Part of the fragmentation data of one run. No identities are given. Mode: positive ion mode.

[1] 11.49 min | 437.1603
434.296; 100 / 232.147; 67 / 321.871; 60 / 266.024; 58 / 434.219; 58 / 197.974; 55 / 286.274; 54 / 435.228; 54 / 372.182; 52 / 338.345; 51 / 367.016; 48 / 385.280; 48 / 252.869; 46 / 299.154; 44 / 320.863; 44 / 300.965; 43 / 371.828; 43 / 184.883; 42

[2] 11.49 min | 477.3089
475.356; 100 / 158.973; 80 / 375.225; 79 / 475.294; 74 / 441.285; 71 / 265.168; 64 / 337.149; 63 / 442.496; 61 / 473.693; 59 / 419.273; 58 / 458.321; 58 / 117.062; 55 / 201.072; 55 / 435.320; 54 / 282.947; 53 / 441.253; 53 / 172.065; 51 / 228.233; 51

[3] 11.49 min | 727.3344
226.955; 100 / 657.379; 78 / 685.432; 63 / 362.925; 50 / 686.455; 48 / 252.871; 47 / 158.967; 42 / 345.232; 42 / 241.175; 40 / 524.836; 40 / 725.438; 40 / 210.995; 39 / 716.193; 39 / 725.545; 39 / 320.865; 38 / 195.880; 37 / 459.326; 35 / 283.262; 34

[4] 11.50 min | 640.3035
569.309; 100 / 283.259; 66 / 310.313; 62 / 158.966; 60 / 585.040; 57 / 638.673; 56 / 129.990; 53 / 122.097; 52 / 375.205; 52 / 231.096; 50 / 591.300; 50 / 415.212; 49 / 226.945; 48 / 265.957; 48 / 426.130; 48 / 504.928; 48 / 638.364; 48 / 401.935; 47

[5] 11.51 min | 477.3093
226.953; 100 / 459.285; 100 / 228.234; 97 / 475.291; 72 / 155.045; 59 / 165.011; 59 / 353.201; 55 / 443.240; 55 / 337.367; 54 / 151.125; 53 / 306.206; 53 / 227.011; 52 / 475.803; 51 / 475.239; 49 / 425.382; 48 / 433.335; 48 / 256.270; 46 / 283.231; 46

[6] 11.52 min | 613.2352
226.953; 100 / 299.069; 95 / 334.857; 66 / 610.574; 66 / 270.967; 65 / 108.083; 62 / 447.221; 62 / 476.950; 62 / 221.083; 61 / 283.271; 61 / 320.868; 61 / 529.332; 61 / 611.346; 61 / 186.118; 60 / 481.267; 60 / 529.367; 60 / 268.966; 58 / 575.837; 58

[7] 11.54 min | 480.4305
256.263; 100 / 228.233; 96 / 441.295; 90 / 477.383; 73 / 477.770; 70 / 294.821; 58 / 102.093; 54 / 199.095; 54 / 478.539; 54 / 208.104; 53 / 242.914; 53 / 184.093; 52 / 156.038; 50 / 259.093; 50 / 477.253; 47 / 228.957; 43 / 270.279; 43 / 132.033; 42

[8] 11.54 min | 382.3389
229.009; 100 / 324.324; 92 / 300.158; 90 / 158.155; 82 / 175.952; 82 / 330.333; 82 / 158.960; 80 / 196.126; 80 / 379.188; 76 / 226.953; 75 / 228.229; 75 / 286.246; 73 / 315.104; 73 / 168.095; 71 / 249.110; 71

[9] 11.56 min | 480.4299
256.264; 100 / 441.301; 80 / 284.296; 65 / 228.229; 60 / 413.228; 47 / 149.030; 46 / 243.940; 45 / 264.150; 45 / 413.277; 42 / 226.944; 40 / 310.041; 38 / 270.311; 34 / 319.119; 34 / 137.058; 33 / 477.213; 33 / 375.191; 32 / 478.775; 32 / 116.105; 32

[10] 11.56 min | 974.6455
226.951; 100 / 494.565; 72 / 362.924; 37 / 495.565; 27 / 702.864; 19 / 430.912; 15 / 634.884; 14 / 770.840; 13 / 158.964; 13 / 839.518; 12 / 838.834; 12 / 972.728; 10 / 904.558; 10 / 907.481; 10 / 265.959; 10 / 809.852; 10 / 496.592; 9 / 522.587; 9

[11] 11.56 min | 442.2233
439.464; 100 / 439.505; 36 / 372.179; 35 / 276.117; 32 / 439.278; 29 / 213.011; 27 / 439.340; 27 / 138.113; 27 / 341.193; 27 / 440.239; 27 / 105.070; 26 / 297.269; 26 / 439.230; 26 / 440.536; 26 / 263.138; 25 / 372.045; 25 / 287.155; 24 / 171.062; 24

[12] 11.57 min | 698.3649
226.950; 100 / 430.912; 35 / 566.888; 19 / 498.887; 13 / 634.876; 13 / 362.935; 13 / 606.506; 12 / 216.988; 11 / 425.224; 11 / 597.580; 11 / 651.897; 10 / 694.953; 10 / 695.410; 10 / 696.653; 10 / 577.307; 10 / 556.994; 9 / 561.871; 9 / 198.957; 9

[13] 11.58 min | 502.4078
226.949; 100 / 184.887; 60 / 500.515; 46 / 437.235; 42 / 438.236; 36 / 265.955; 34 / 499.515; 33 / 173.120; 32 / 201.071; 32 / 275.110; 31 / 371.163; 31 / 315.165; 30 / 470.780; 30 / 476.984; 30 / 216.918; 29 / 364.934; 29 / 232.212; 28 / 312.950; 28

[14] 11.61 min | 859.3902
226.951; 100 / 494.568; 35 / 320.865; 32 / 265.965; 32 / 583.882; 29 / 248.213; 28 / 362.925; 28 / 498.930; 27 / 388.849; 26 / 122.097; 24 / 315.226; 24 / 855.572; 22 / 294.943; 22 / 377.266; 21 / 384.186; 21 / 501.988; 21 / 158.965; 20 / 228.952; 20

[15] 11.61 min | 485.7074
482.522; 100 / 483.345; 81 / 483.272; 45 / 482.258; 41 / 411.226; 34 / 181.119; 30 / 135.000; 29 / 247.208; 29 / 482.443; 29 / 158.970; 28 / 294.938; 28 / 368.829; 28 / 329.167; 27 / 136.112; 27 / 442.169; 27 / 407.196; 26 / 483.538; 25 / 259.280; 24

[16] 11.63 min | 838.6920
226.951; 100 / 566.885; 50 / 430.911; 35 / 702.864; 32 / 362.925; 27 / 634.869; 26 / 498.894; 17 / 294.939; 17 / 772.480; 15 / 770.843; 12 / 635.422; 12 / 771.488; 12 / 836.520; 10 / 302.999; 10 / 703.860; 9 / 469.916; 9 / 265.959; 9 / 568.900; 9

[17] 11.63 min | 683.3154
613.347; 100 / 679.456; 71 / 272.699; 70 / 370.898; 65 / 431.070; 62 / 149.047; 60 / 253.872; 59 / 362.954; 59 / 429.085; 59 / 147.066; 54 / 266.991; 54 / 355.063; 54 / 430.100; 54 / 641.552; 54 / 161.112; 53 / 549.794; 53 / 341.008; 52 / 236.156; 51

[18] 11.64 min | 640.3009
226.950; 100 / 265.970; 78 / 158.964; 76 / 637.370; 76 / 594.587; 72 / 309.120; 71 / 638.677; 67 / 163.033; 65 / 147.081; 63 / 301.743; 63 / 121.105; 62 / 259.849; 62 / 637.617; 62 / 638.299; 62 / 266.971; 61 / 413.249; 61 / 438.158; 60 / 255.276; 59

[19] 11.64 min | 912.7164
494.564; 100 / 495.569; 48 / 226.951; 21 / 158.965; 14 / 744.857; 14 / 430.929; 13 / 265.960; 13 / 910.645; 12 / 228.951; 10 / 605.910; 10 / 908.533; 10 / 313.006; 10 / 156.139; 10 / 328.232; 10 / 496.562; 9 / 522.379; 9 / 641.860; 9 / 651.856; 9

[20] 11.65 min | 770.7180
226.952; 100 / 498.895; 54 / 158.963; 46 / 362.926; 44 / 430.910; 26 / 566.885; 22 / 634.872; 21 / 702.861; 19 / 227.952; 19 / 122.101; 14 / 129.989; 13 / 499.901; 13 / 294.930; 12 / 701.396; 11 / 567.888; 11 / 265.959; 10 / 768.488; 9 / 469.923; 8

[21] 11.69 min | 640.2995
569.316; 100 / 122.098; 90 / 553.291; 68 / 430.910; 67 / 638.684; 60 / 282.317; 56 / 427.231; 56 / 261.132; 55 / 536.277; 55 / 159.003; 54 / 226.950; 53 / 572.842; 53 / 158.960; 51 / 294.938; 51 / 638.640; 51 / 284.260; 49 / 341.282; 48 / 624.365; 48

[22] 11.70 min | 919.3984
226.952; 100 / 441.296; 66 / 362.924; 65 / 902.544; 63 / 503.252; 61 / 832.556; 60 / 833.558; 59 / 591.256; 47 / 917.546; 43 / 430.919; 39 / 916.569; 38 / 465.229; 37 / 831.523; 33 / 788.547; 32 / 885.544; 32 / 901.539; 32 / 915.600; 32 / 265.959; 31

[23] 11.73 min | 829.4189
226.883; 100 / 801.329; 88 / 517.101; 61 / 430.784; 51 / 158.917; 50 / 519.099; 41 / 826.301; 39 / 535.105; 36 / 528.906; 33 / 235.038; 33 / 461.089; 33 / 247.126; 32 / 254.808; 32 / 827.836; 32 / 265.888; 32 / 270.905; 31 / 352.694; 31 / 515.738; 29

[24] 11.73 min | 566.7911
226.881; 100 / 362.819; 77 / 430.783; 53 / 158.916; 34 / 565.168; 25 / 522.407; 24 / 282.226; 16 / 363.822; 15 / 524.394; 14 / 564.475; 13 / 523.417; 13 / 502.350; 12 / 565.203; 12 / 130.937; 11 / 564.169; 11 / 265.877; 11 / 529.670; 11 / 563.690; 10

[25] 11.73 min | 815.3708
226.882; 100 / 362.812; 46 / 368.843; 45 / 150.090; 40 / 134.982; 33 / 264.889; 31 / 395.121; 31 / 227.890; 30 / 291.146; 30 / 632.511; 30 / 256.887; 30 / 481.789; 29 / 508.773; 29 / 269.871; 28 / 300.879; 28 / 327.114; 28 / 421.143; 28 / 683.254; 28

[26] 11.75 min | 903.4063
885.022; 100 / 226.814; 82 / 886.023; 78 / 825.028; 72 / 826.030; 43 / 854.013; 35 / 770.383; 26 / 887.026; 25 / 574.917; 24 / 566.539; 16 / 514.936; 16 / 515.936; 16 / 498.600; 16 / 430.653; 16 / 702.440; 15 / 575.927; 15 / 592.911; 14 / 472.945; 13

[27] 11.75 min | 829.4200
226.814; 100 / 535.954; 88 / 216.797; 85 / 825.129; 80 / 460.952; 72 / 516.946; 70 / 827.062; 70 / 812.063; 64 / 802.085; 60 / 318.157; 58 / 534.952; 55 / 459.958; 54 / 256.943; 53 / 472.957; 53 / 825.037; 50 / 208.910; 50 / 284.078; 50 / 352.876; 49

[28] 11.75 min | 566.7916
158.869; 100 / 226.815; 86 / 362.706; 69 / 430.654; 44 / 294.761; 29 / 522.245; 21 / 523.250; 17 / 498.600; 15 / 431.656; 15 / 227.816; 14 / 564.220; 14 / 565.259; 14 / 502.182; 13 / 564.278; 12 / 565.020; 11 / 520.707; 11 / 282.161; 11 / 564.073; 11

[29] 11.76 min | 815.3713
226.814; 100 / 430.654; 45 / 336.727; 32 / 494.271; 32 / 524.970; 28 / 811.275; 28 / 744.995; 27 / 771.418; 27 / 150.045; 27 / 744.112; 26 / 122.028; 25 / 583.522; 25 / 267.979; 24 / 270.814; 24 / 347.926; 24 / 811.062; 23 / 206.765; 22 / 292.071; 22

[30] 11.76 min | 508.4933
436.978; 100 / 506.273; 90 / 265.801; 84 / 256.144; 81 / 506.901; 78 / 508.501; 76 / 506.012; 75 / 199.984; 67 / 505.094; 67 / 441.031; 63 / 469.037; 63 / 304.789; 62 / 171.960; 58 / 284.154; 58 / 380.971; 58 / 451.522; 58 / 506.077; 57 / 154.976; 56

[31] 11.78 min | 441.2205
437.972; 100 / 439.229; 56 / 438.977; 49 / 314.961; 48 / 438.237; 32 / 388.961; 31 / 405.984; 31 / 299.359; 26 / 304.798; 26 / 327.045; 25 / 370.944; 25 / 371.005; 24 / 375.036; 23 / 439.079; 23 / 402.767; 21 / 397.958; 20

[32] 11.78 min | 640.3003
568.973; 100 / 283.089; 85 / 362.713; 69 / 638.290; 68 / 528.912; 67 / 638.051; 67 / 370.745; 66 / 226.815; 62 / 333.125; 59 / 265.802; 52 / 508.231; 52 / 256.944; 51 / 370.928; 51 / 637.581; 51 / 134.916; 49 / 505.883; 49 / 636.967; 49 / 346.952; 48

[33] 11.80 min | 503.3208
436.972; 100 / 500.215; 51 / 265.803; 47 / 228.817; 42 / 458.950; 37 / 501.031; 36 / 501.222; 36 / 226.813; 33 / 499.978; 31 / 411.025; 30 / 458.679; 29 / 320.668; 29 / 388.290; 28 / 138.991; 27 / 187.993; 27 / 445.935; 27 / 501.077; 27 / 458.006; 26

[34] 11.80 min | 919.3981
590.904; 100 / 591.907; 59 / 832.051; 55 / 901.005; 41 / 502.937; 34 / 530.919; 32 / 676.888; 31 / 902.005; 26 / 226.816; 25 / 475.970; 23 / 592.905; 22 / 503.946; 21 / 833.051; 21 / 677.889; 18 / 491.918; 17 / 558.902; 16 / 531.921; 15 / 546.913; 15

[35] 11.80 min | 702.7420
430.653; 100 / 226.815; 83 / 158.870; 46 / 362.708; 31 / 498.599; 28 / 700.979; 26 / 634.494; 20 / 431.653; 20 / 700.909; 17 / 432.656; 15 / 566.550; 14 / 270.919; 12 / 639.024; 12 / 159.870; 11 / 699.139; 11 / 82.954; 10 / 188.976; 9 / 636.562; 9

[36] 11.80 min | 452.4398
149.046; 100 / 265.971; 100 / 242.142; 94 / 412.117; 88 / 450.091; 88 / 448.932; 82 / 160.965; 80 / 436.220; 80 / 163.034; 75 / 320.672; 75 / 227.126; 73 / 393.968; 73 / 182.781; 71 / 141.046; 69 / 392.982; 67

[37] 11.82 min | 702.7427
430.655; 100 / 226.815; 87 / 362.708; 51 / 158.869; 31 / 566.548; 29 / 294.757; 24 / 498.599; 23 / 700.974; 17 / 227.815; 17 / 279.889; 10 / 265.805; 10 / 200.838; 10 / 540.006; 10 / 698.973; 10 / 292.997; 9 / 295.773; 9 / 320.768; 9 / 663.096; 9

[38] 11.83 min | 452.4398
249.866; 100 / 449.800; 100 / 450.938; 95 / 386.000; 93 / 404.698; 91 / 383.826; 77 / 128.990; 75 / 343.020; 74 / 129.910; 72 / 306.967; 70 / 364.945; 70 / 385.305; 70 / 239.006; 68 / 384.969; 68 / 252.723; 67 / 418.991; 67 / 437.226; 67 / 252.745; 65

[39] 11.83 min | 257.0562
255.028; 100 / 190.859; 61 / 254.965; 56 / 72.050; 53 / 99.004; 53 / 135.032; 50 / 188.017; 46 / 188.979; 46 / 240.008; 45 / 210.868; 44

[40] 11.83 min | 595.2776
524.969; 100 / 553.113; 76 / 538.259; 67 / 553.848; 64 / 492.254; 60 / 525.976; 50 / 593.138; 50 / 226.816; 50 / 380.935; 45 / 592.487; 45 / 283.147; 43 / 281.136; 42 / 331.985; 41 / 562.035; 40 / 362.702; 39 / 373.366; 39 / 546.932; 39 / 399.083; 37

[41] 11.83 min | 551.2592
480.976; 100 / 551.266; 31 / 449.129; 30 / 282.148; 28 / 548.820; 20 / 549.058; 19 / 548.508; 19 / 245.928; 18 / 272.976; 17 / 292.783; 17 / 470.562; 17 / 198.969; 17 / 509.230; 17 / 294.757; 17 / 298.159; 17 / 392.075; 17 / 481.970; 16 / 483.044; 16

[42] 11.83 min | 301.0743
272.983; 100 / 276.905; 98 / 298.980; 83 / 298.946; 70 / 299.044; 70 / 214.935; 69 / 230.957; 69 / 283.007; 67 / 284.005; 67 / 184.777; 65 / 234.855; 65 / 164.919; 52

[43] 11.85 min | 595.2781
524.969; 100 / 525.977; 86 / 554.125; 71 / 555.112; 67 / 158.866; 64 / 226.814; 57 / 362.709; 56 / 507.271; 56 / 593.007; 55 / 525.244; 54 / 506.264; 52 / 208.919; 45 / 592.855; 43 / 324.750; 40 / 343.248; 40 / 154.982; 38 / 553.114; 38 / 439.046; 37

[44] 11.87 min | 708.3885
663.056; 100 / 494.967; 92 / 550.998; 75 / 664.058; 63 / 495.970; 35 / 551.998; 34 / 607.027; 34 / 608.024; 29 / 438.940; 29 / 226.816; 22 / 665.067; 18 / 609.029; 14 / 500.097; 10 / 638.521; 10 / 705.862; 10 / 439.937; 10 / 494.364; 10 / 620.113; 10

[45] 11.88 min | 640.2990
108.018; 100 / 243.798; 83 / 638.283; 80 / 265.806; 78 / 568.973; 74 / 324.141; 54 / 226.847; 52 / 336.058; 51 / 638.008; 51 / 214.002; 49 / 638.371; 49 / 552.963; 48 / 261.760; 47 / 183.993; 46 / 504.877; 46 / 336.729; 45 / 598.940; 45 / 434.692; 44

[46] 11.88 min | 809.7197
150.038; 100 / 226.815; 35 / 265.799; 14 / 494.274; 12 / 807.064; 10 / 754.324; 9 / 197.854; 8 / 430.650; 8 / 135.028; 8 / 294.771; 8 / 362.707; 8 / 122.028; 7 / 144.091; 7 / 129.919; 7 / 401.703; 7 / 283.085; 7 / 302.797; 7 / 151.054; 6

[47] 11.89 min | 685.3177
683.025; 100 / 379.690; 10 / 226.814; 9 / 664.060; 7

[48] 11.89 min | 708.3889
494.969; 100 / 663.053; 59 / 550.996; 46 / 495.971; 28 / 438.938; 26 / 551.996; 24 / 664.056; 23 / 607.024; 16 / 608.026; 9 / 439.940; 9 / 665.057; 7 / 382.911; 4 / 226.816; 4 / 704.024; 4 / 158.868; 4 / 496.970; 4 / 666.063; 3 / 553.994; 3

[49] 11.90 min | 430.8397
226.816; 100 / 158.871; 19 / 429.061; 18 / 362.712; 14 / 429.116; 10 / 228.819; 10 / 414.999; 9 / 428.913; 8 / 252.717; 6 / 374.975; 6 / 226.740; 6 / 294.765; 5 / 218.988; 5 / 293.035; 5 / 428.024; 5 / 223.070; 5 / 156.890; 5 / 428.118; 5

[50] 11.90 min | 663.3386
494.970; 100 / 438.940; 73 / 362.707; 45 / 439.939; 27 / 382.911; 27 / 495.970; 26 / 607.023; 25 / 550.999; 24 / 158.874; 19 / 608.025; 18 / 524.519; 17 / 430.653; 16 / 226.816; 15 / 659.965; 15 / 311.109; 14 / 143.986; 13 / 217.008; 12 / 497.071; 12

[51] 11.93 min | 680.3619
663.057; 100 / 494.970; 85 / 664.058; 42 / 550.997; 31 / 438.941; 20 / 495.970; 19 / 607.021; 19 / 439.945; 13 / 552.009; 12 / 665.064; 10 / 496.971; 10 / 552.998; 7 / 608.032; 7 / 678.082; 6 / 383.911; 6 / 613.975; 6 / 214.026; 4 / 382.907; 4

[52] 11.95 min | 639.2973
158.871; 100 / 637.014; 69 / 568.974; 61 / 226.814; 58 / 569.983; 57 / 129.909; 54 / 296.913; 44 / 469.665; 39 / 636.537; 38 / 311.111; 37 / 636.954; 37 / 606.923; 36 / 576.585; 35 / 334.808; 34 / 227.828; 34 / 386.653; 34 / 250.101; 32 / 364.725; 31

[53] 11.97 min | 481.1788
441.025; 100 / 372.994; 46 / 415.095; 46 / 479.129; 46 / 256.108; 45 / 269.869; 44 / 294.761; 42 / 270.746; 41 / 446.019; 41 / 165.019; 39 / 169.960; 39 / 479.234; 39 / 433.901; 38 / 394.099; 37 / 474.520; 37 / 274.949; 36 / 173.928; 35 / 130.993; 34

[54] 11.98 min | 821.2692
685.020; 100 / 686.027; 30 / 226.816; 26 / 817.019; 20 / 687.024; 12 / 156.046; 12 / 343.975; 11 / 160.014; 11 / 817.145; 10 / 175.952; 10 / 515.589; 10 / 619.660; 9 / 430.661; 9 / 583.529; 9 / 158.001; 9 / 159.985; 9 / 335.756; 8 / 469.657; 8

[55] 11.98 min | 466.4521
463.501; 100 / 463.021; 99 / 226.816; 59 / 228.094; 46 / 240.132; 46 / 242.098; 46 / 99.077; 38 / 296.160; 38 / 228.141; 36 / 328.901; 35 / 366.917; 35 / 270.117; 34 / 159.053; 33 / 464.008; 33 / 244.953; 33 / 265.804; 32 / 368.096; 32 / 427.012; 30

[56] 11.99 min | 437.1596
430.394; 100 / 434.951; 96 / 276.985; 94 / 433.938; 80 / 375.049; 78 / 435.062; 78 / 304.788; 74 / 434.904; 74 / 369.009; 72 / 230.953; 69 / 395.004; 69 / 434.017; 59

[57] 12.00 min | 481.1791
478.960; 100 / 441.031; 97 / 321.981; 87 / 226.808; 86 / 479.019; 86 / 258.974; 83 / 479.130; 81 / 200.058; 80 / 202.947; 78 / 316.932; 77 / 465.038; 77 / 90.997; 75 / 173.915; 75 / 479.071; 73 / 311.016; 70 / 285.120; 67 / 330.979; 67 / 441.719; 66

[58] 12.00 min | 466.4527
463.007; 100 / 265.803; 96 / 463.499; 88 / 242.096; 87 / 197.855; 72 / 388.903; 59 / 226.821; 53 / 464.242; 52 / 242.138; 47 / 296.828; 45 / 256.100; 43 / 463.068; 43 / 159.870; 42 / 228.096; 42 / 400.978; 42 / 129.911; 41 / 192.966; 41 / 270.147; 40

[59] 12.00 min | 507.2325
505.243; 100 / 437.979; 86 / 436.974; 73 / 441.040; 46 / 466.217; 39 / 504.928; 35 / 238.955; 34 / 232.847; 33 / 463.816; 32 / 368.997; 30 / 274.033; 29 / 253.997; 29 / 300.790; 29 / 304.917; 29 / 420.981; 27 / 504.028; 27 / 438.884; 26 / 256.111; 25

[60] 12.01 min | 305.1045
303.010; 100 / 288.947; 29 / 303.109; 29 / 302.043; 27

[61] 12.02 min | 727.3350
685.228; 100 / 686.230; 41 / 687.234; 9

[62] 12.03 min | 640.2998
569.133; 100 / 226.881; 59 / 553.123; 48 / 291.099; 41 / 638.201; 36 / 294.241; 35 / 343.093; 35 / 298.959; 31 / 572.892; 31 / 588.736; 31 / 513.109; 31 / 598.072; 31 / 164.961; 30 / 573.688; 30 / 439.244; 29 / 341.293; 28 / 186.032; 27 / 391.081; 27

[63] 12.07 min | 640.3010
226.950; 100 / 371.169; 53 / 333.169; 53 / 637.393; 44 / 637.607; 41 / 638.600; 41 / 243.119; 38 / 336.936; 37 / 569.318; 37 / 158.966; 37 / 427.215; 37 / 436.961; 36 / 158.988; 35 / 243.942; 35 / 184.888; 34 / 362.936; 34 / 468.284; 34 / 570.322; 34

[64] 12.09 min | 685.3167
683.433; 100 / 362.923; 13 / 226.953; 11 / 265.963; 10 / 236.155; 8 / 401.945; 7 / 135.004; 7 / 158.967; 7 / 376.825; 6 / 136.107; 6 / 683.702; 6 / 430.511; 6 / 371.098; 6 / 379.926; 6 / 522.622; 6 / 533.492; 5 / 601.856; 5 / 638.331; 5

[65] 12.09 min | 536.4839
265.963; 100 / 492.545; 79 / 494.534; 64 / 266.965; 46 / 226.951; 41 / 534.579; 39 / 369.187; 37 / 284.292; 36 / 495.529; 35 / 282.317; 34 / 242.282; 32 / 285.305; 31 / 158.981; 30 / 507.841; 30 / 200.950; 28 / 257.111; 28 / 534.338; 27 / 181.116; 26

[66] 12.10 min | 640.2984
226.950; 100 / 637.392; 93 / 401.942; 79 / 122.102; 75 / 504.925; 69 / 108.078; 67 / 638.656; 65 / 112.054; 62 / 573.437; 62 / 230.983; 60 / 348.901; 59 / 558.260; 59 / 255.197; 58 / 106.950; 57 / 246.107; 57 / 287.139; 57 / 437.218; 57 / 520.562; 57

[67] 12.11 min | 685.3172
683.433; 100 / 226.950; 15 / 297.279; 14 / 158.966; 11 / 265.962; 11 / 445.809; 9 / 517.508; 8 / 176.978; 8 / 272.263; 8 / 447.933; 8 / 458.402; 8 / 620.429; 8 / 311.923; 7 / 452.350; 7 / 108.083; 7 / 403.258; 7 / 683.707; 7 / 200.102; 7

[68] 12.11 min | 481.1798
441.291; 100 / 479.262; 48 / 419.233; 42 / 442.296; 37 / 206.058; 36 / 245.088; 36 / 316.032; 34 / 479.388; 34 / 226.945; 33 / 395.143; 33 / 478.545; 30 / 446.784; 29 / 232.984; 28 / 359.124; 27 / 436.483; 27 / 464.520; 27 / 479.338; 26 / 90.978; 25

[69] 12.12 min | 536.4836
265.965; 100 / 401.936; 80 / 494.525; 72 / 129.991; 53 / 285.299; 42 / 521.564; 41 / 534.568; 38 / 226.949; 35 / 282.311; 33 / 328.348; 31 / 270.990; 30 / 362.932; 30 / 495.544; 30 / 533.575; 29 / 284.333; 28 / 284.301; 27 / 318.883; 26 / 533.866; 26

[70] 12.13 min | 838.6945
226.951; 100 / 702.864; 52 / 430.913; 49 / 566.888; 44 / 362.926; 36 / 634.880; 34 / 770.865; 29 / 567.882; 21 / 498.902; 18 / 703.869; 16 / 158.965; 14 / 635.871; 13 / 227.956; 13 / 294.937; 12 / 772.489; 12 / 771.495; 11 / 363.928; 11 / 568.898; 11

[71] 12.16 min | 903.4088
901.579; 100 / 226.952; 65 / 623.287; 59 / 520.245; 49 / 622.277; 40 / 606.282; 32 / 634.871; 31 / 624.287; 28 / 770.847; 25 / 521.248; 23 / 607.283; 23 / 561.250; 20 / 492.249; 18 / 362.925; 17 / 605.272; 16 / 519.241; 16 / 593.273; 16 / 158.963; 13

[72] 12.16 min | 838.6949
226.951; 100 / 430.914; 38 / 566.890; 36 / 634.877; 24 / 362.928; 22 / 702.859; 19 / 158.964; 11 / 498.906; 10 / 431.914; 9 / 401.939; 9 / 499.893; 8 / 474.111; 8 / 771.483; 8 / 90.979; 7 / 772.504; 7 / 266.965; 7 / 635.859; 7 / 341.234; 7

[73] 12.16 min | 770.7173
226.952; 100 / 498.898; 69 / 158.964; 42 / 430.913; 41 / 634.874; 38 / 566.886; 37 / 362.928; 29 / 494.568; 16 / 500.906; 16 / 701.380; 13 / 767.515; 13 / 445.219; 12 / 292.965; 12 / 228.955; 12 / 752.832; 12 / 163.008; 11 / 388.229; 11 / 702.853; 11

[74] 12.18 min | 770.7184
226.953; 100 / 498.905; 52 / 566.885; 33 / 430.917; 32 / 634.880; 32 / 158.964; 19 / 362.923; 18 / 431.918; 16 / 702.862; 16 / 108.080; 14 / 499.909; 12 / 609.403; 12 / 390.224; 11 / 430.978; 11 / 598.974; 11 / 571.904; 10 / 635.424; 10 / 230.974; 9

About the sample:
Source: Cyanobacteria
MS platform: maXis
Preparation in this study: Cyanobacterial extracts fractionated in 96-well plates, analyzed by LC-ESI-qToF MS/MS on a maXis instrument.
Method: LC-ESI-qToF MS/MS, maXis
Project: Cyanobacteria
Repository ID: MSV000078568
